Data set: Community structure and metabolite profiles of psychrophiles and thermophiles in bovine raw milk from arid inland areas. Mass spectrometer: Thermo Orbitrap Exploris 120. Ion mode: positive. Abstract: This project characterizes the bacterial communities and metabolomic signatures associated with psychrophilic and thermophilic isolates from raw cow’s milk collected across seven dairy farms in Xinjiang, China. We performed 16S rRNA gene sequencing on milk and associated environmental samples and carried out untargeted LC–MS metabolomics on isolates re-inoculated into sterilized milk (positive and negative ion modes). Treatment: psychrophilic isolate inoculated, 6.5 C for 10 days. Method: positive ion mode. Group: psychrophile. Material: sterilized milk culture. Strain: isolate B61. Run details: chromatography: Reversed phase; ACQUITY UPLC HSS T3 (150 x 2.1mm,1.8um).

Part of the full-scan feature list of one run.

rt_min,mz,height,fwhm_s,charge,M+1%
6.74,863.2233,1.2e5,3,-,-
6.74,438.3795,1.1e5,4,-,-
6.74,743.1940,1.1e5,6,-,-
6.74,686.4766,1.1e5,11,-,-
6.74,787.6698,2.6e5,67,-,-
6.74,704.5220,1.6e5,16,-,-
6.74,768.5552,1.5e5,3,-,-
6.74,541.1213,1.4e5,3,-,-
6.74,377.2120,1.3e5,2,-,-
6.74,469.3141,1.2e5,17,-,-
6.74,760.5829,4.2e5,57,-,-
6.74,398.3866,3.3e5,28,-,-
6.74,744.5550,3.1e5,19,-,-
6.74,852.8070,2.0e5,1,-,-
6.74,177.1641,1.9e5,3,-,-
6.74,376.3214,1.7e5,2,-,-
6.74,781.7643,1.7e5,2,-,-
6.74,891.5821,1.5e5,6,-,-
6.74,299.0622,1.4e5,9,-,-
6.74,356.2225,1.2e5,2,-,-
6.74,101.7466,1.1e5,14,-,-
6.75,248.1481,3.3e5,3,-,-
6.75,789.6204,3.3e5,54,-,-
6.75,850.6233,2.2e5,4,-,-
6.75,231.1246,1.2e5,8,-,-
6.75,239.1493,1.2e5,23,-,-
6.75,861.5907,1.2e5,2,-,-
6.75,615.1835,1.1e5,2,-,-
6.75,688.4920,4.3e5,40,1,51
6.75,346.2746,2.6e5,2,-,-
6.75,104.1071,2.2e5,6,-,-
6.75,847.4195,1.9e5,2,-,-
6.75,677.5015,1.8e5,12,-,-
6.75,862.0321,1.5e5,7,-,-
6.75,862.2317,1.5e5,4,-,-
6.75,215.1257,1.4e5,12,-,-
6.75,207.0178,1.4e5,5,-,-
6.75,304.6477,1.3e5,4,-,-
6.75,224.9889,1.3e5,5,-,-
6.75,734.5699,1.3e5,4,-,-
